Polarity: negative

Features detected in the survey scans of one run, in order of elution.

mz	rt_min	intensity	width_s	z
1127.845	17.12	1.9e1	5	-
987.799	17.13	7.5e1	13	-
1021.746	17.13	6.6e1	10	-
993.751	17.13	6.2e1	6	-
980.775	17.13	5.7e1	3	-
646.532	17.13	5.7e1	3	-
924.734	17.13	3.6e1	3	-
569.432	17.13	2.0e1	4	-
951.764	17.14	7.5e1	13	-
1150.853	17.14	6.7e1	4	-
1027.785	17.14	4.3e1	10	-
895.696	17.14	3.9e1	6	-
1101.814	17.14	3.9e1	5	-
1125.796	17.14	3.2e1	3	-
806.627	17.15	5.8e1	7	-
1115.826	17.15	4.1e1	6	-
1073.760	17.15	3.7e1	5	-
1090.832	17.15	3.2e1	5	-
1022.714	17.15	3.1e1	3	-
768.636	17.15	2.0e1	4	-
981.774	17.16	6.8e1	5	-
900.668	17.17	5.6e1	4	-
1352.001	17.17	3.7e1	9	-
1167.847	17.17	3.4e1	5	-
114.936	17.17	3.3e1	6	-
923.698	17.17	7.0e1	7	-
1057.780	17.17	6.6e1	3	-
886.655	17.17	4.6e1	3	-
1179.862	17.17	4.2e1	5	-
775.558	17.17	4.1e1	3	-
1267.919	17.17	3.0e1	3	-
1353.991	17.17	2.3e1	5	-
1282.950	17.17	1.9e1	3	-
711.509	17.18	7.2e1	5	-
1089.806	17.18	5.0e1	7	-
947.689	17.18	3.3e1	5	-
1061.811	17.18	3.2e1	4	-
765.603	17.18	3.1e1	4	-
787.537	17.19	7.1e1	4	-
994.725	17.19	5.0e1	5	-
939.704	17.19	4.5e1	7	-
746.474	17.19	4.3e1	3	-
1006.777	17.19	4.2e1	5	-
726.534	17.19	3.6e1	5	-
764.602	17.19	2.9e1	4	-
611.463	17.19	2.8e1	4	-
1239.881	17.20	5.4e1	2	-
997.798	17.20	5.4e1	5	-
1058.798	17.20	5.3e1	10	-
999.776	17.20	4.9e1	5	1
996.771	17.20	4.3e1	3	-
1154.830	17.20	4.1e1	10	-
1130.826	17.20	4.1e1	6	-
977.720	17.20	3.8e1	4	-
682.507	17.20	3.3e1	5	-
1129.800	17.20	3.3e1	6	-
123.907	17.20	2.2e1	9	-
1108.836	17.21	7.3e1	6	-
1059.777	17.21	5.5e1	6	1
846.609	17.21	4.9e1	3	-
944.721	17.21	4.7e1	5	-
983.750	17.21	3.3e1	4	-
823.614	17.21	3.0e1	6	-
113.928	17.22	7.4e1	62	-
1226.890	17.22	5.5e1	8	-
1177.861	17.22	4.8e1	5	-
1255.882	17.22	3.5e1	9	-
1069.793	17.22	2.7e1	5	-
912.669	17.22	2.5e1	4	-
893.649	17.22	2.1e1	3	-
1117.826	17.23	6.7e1	20	-
845.623	17.23	6.7e1	7	-
965.778	17.23	6.6e1	9	-
932.681	17.23	5.7e1	7	-
1143.862	17.23	5.3e1	9	-
937.698	17.23	5.2e1	5	-
1145.832	17.23	4.9e1	7	-
982.769	17.23	4.9e1	9	-
992.738	17.23	4.7e1	8	-
1141.852	17.23	4.7e1	3	1
1167.827	17.23	4.2e1	7	-
924.725	17.23	4.2e1	4	-
959.719	17.23	3.9e1	5	-
1169.853	17.23	3.7e1	6	-
760.606	17.23	3.7e1	3	-
1114.803	17.23	2.6e1	6	-
1046.777	17.23	2.3e1	7	-
993.729	17.23	7.0e1	3	-
914.687	17.23	3.5e1	6	-
1082.784	17.23	2.6e1	3	-
1157.850	17.24	6.0e1	7	-
1165.846	17.24	5.8e1	6	-
1339.018	17.24	3.3e1	3	-
1211.852	17.24	3.1e1	2	-
806.620	17.25	7.0e1	6	-
1241.910	17.25	4.7e1	8	-
1176.849	17.25	4.4e1	6	-
983.772	17.25	4.3e1	6	-
831.598	17.26	7.6e1	5	-
646.542	17.26	6.1e1	7	1
1089.821	17.26	5.3e1	7	-
1066.808	17.26	4.6e1	5	-
1027.791	17.26	3.8e1	6	-
995.765	17.27	6.7e1	25	1
1239.903	17.27	6.1e1	6	-
1118.841	17.27	5.8e1	11	-
919.699	17.27	5.8e1	4	-
1144.816	17.27	3.6e1	3	-
409.275	17.27	2.9e1	4	-
114.940	17.27	2.7e1	4	-
910.734	17.27	2.7e1	7	-
1074.794	17.27	2.6e1	6	-
1051.775	17.28	7.4e1	5	-
993.748	17.28	6.3e1	4	1
904.698	17.28	5.7e1	5	-
883.681	17.28	3.7e1	4	-
1254.884	17.28	3.4e1	9	-
845.607	17.28	6.4e1	6	1
807.625	17.28	5.2e1	5	-
1138.849	17.28	4.6e1	6	-
136.894	17.28	3.9e1	6	-
1088.793	17.28	3.5e1	4	-
713.195	17.28	2.5e1	4	-
599.386	17.29	7.0e1	4	-
493.333	17.29	6.6e1	3	-
1177.833	17.29	5.3e1	7	-
1240.906	17.29	5.2e1	5	-
701.509	17.29	5.0e1	4	-
832.601	17.29	4.9e1	4	-
1104.831	17.29	4.5e1	4	-
1023.764	17.29	4.0e1	3	-
1043.760	17.29	3.4e1	3	-
882.697	17.29	2.7e1	4	-
1014.784	17.30	5.2e1	4	-
199.854	17.30	4.6e1	38	-
927.680	17.30	4.1e1	7	-
1041.767	17.30	3.1e1	3	-
895.717	17.30	2.6e1	3	-
1185.883	17.30	2.2e1	4	-
1141.808	17.31	5.9e1	3	-
1124.846	17.31	5.5e1	5	-
641.461	17.31	5.2e1	4	-
1090.811	17.31	4.9e1	9	-
1115.821	17.31	3.8e1	8	-
1441.034	17.31	2.6e1	5	-
118.930	17.31	2.4e1	12	-
123.904	17.31	2.0e1	4	-
951.748	17.32	6.2e1	4	-
571.394	17.32	5.9e1	8	-
1109.827	17.32	4.3e1	5	-
1061.790	17.32	3.8e1	5	-
114.938	17.32	2.8e1	5	-
817.546	17.33	7.2e1	4	-
529.444	17.33	5.8e1	7	-
1047.772	17.33	4.6e1	6	-
998.785	17.33	4.0e1	5	-
1159.861	17.33	3.8e1	9	-
920.657	17.33	3.0e1	6	-
795.614	17.33	2.9e1	5	-
102.937	17.33	2.3e1	9	-
1155.836	17.34	7.0e1	3	-
1007.739	17.34	6.2e1	2	1
708.533	17.34	5.2e1	6	-
1143.836	17.34	4.3e1	6	-
767.619	17.34	3.9e1	6	-
890.706	17.34	3.6e1	4	-
926.697	17.34	4.1e1	4	-
863.643	17.34	2.8e1	9	-
1352.976	17.34	2.4e1	5	-
201.862	17.34	2.0e1	2	-
885.687	17.35	7.6e1	6	-
905.687	17.35	4.4e1	4	-
144.925	17.35	4.3e1	7	-
1019.769	17.35	3.6e1	8	-
695.510	17.35	3.4e1	6	-
1281.902	17.35	2.5e1	6	-
1052.781	17.36	4.7e1	6	-
1045.769	17.36	4.0e1	3	-
1127.813	17.36	3.6e1	9	-
1227.875	17.36	3.6e1	6	-
1142.832	17.36	3.5e1	5	-
1024.753	17.36	3.2e1	4	-
701.508	17.37	6.0e1	5	-
1157.823	17.37	5.9e1	6	-
1197.899	17.37	5.5e1	4	-
600.380	17.37	4.4e1	6	-
136.897	17.37	4.0e1	7	-
1167.844	17.37	3.8e1	6	-
848.628	17.37	3.8e1	6	-
667.502	17.37	3.1e1	4	-
1295.932	17.37	1.9e1	4	-
817.559	17.38	7.3e1	5	-
1055.761	17.38	7.2e1	7	-
943.711	17.38	6.3e1	2	-
1080.768	17.38	4.4e1	5	-
977.708	17.38	3.8e1	6	-
1048.788	17.38	3.6e1	3	-
1087.796	17.38	3.1e1	11	-
802.580	17.38	3.0e1	7	-
1023.777	17.38	2.9e1	5	-
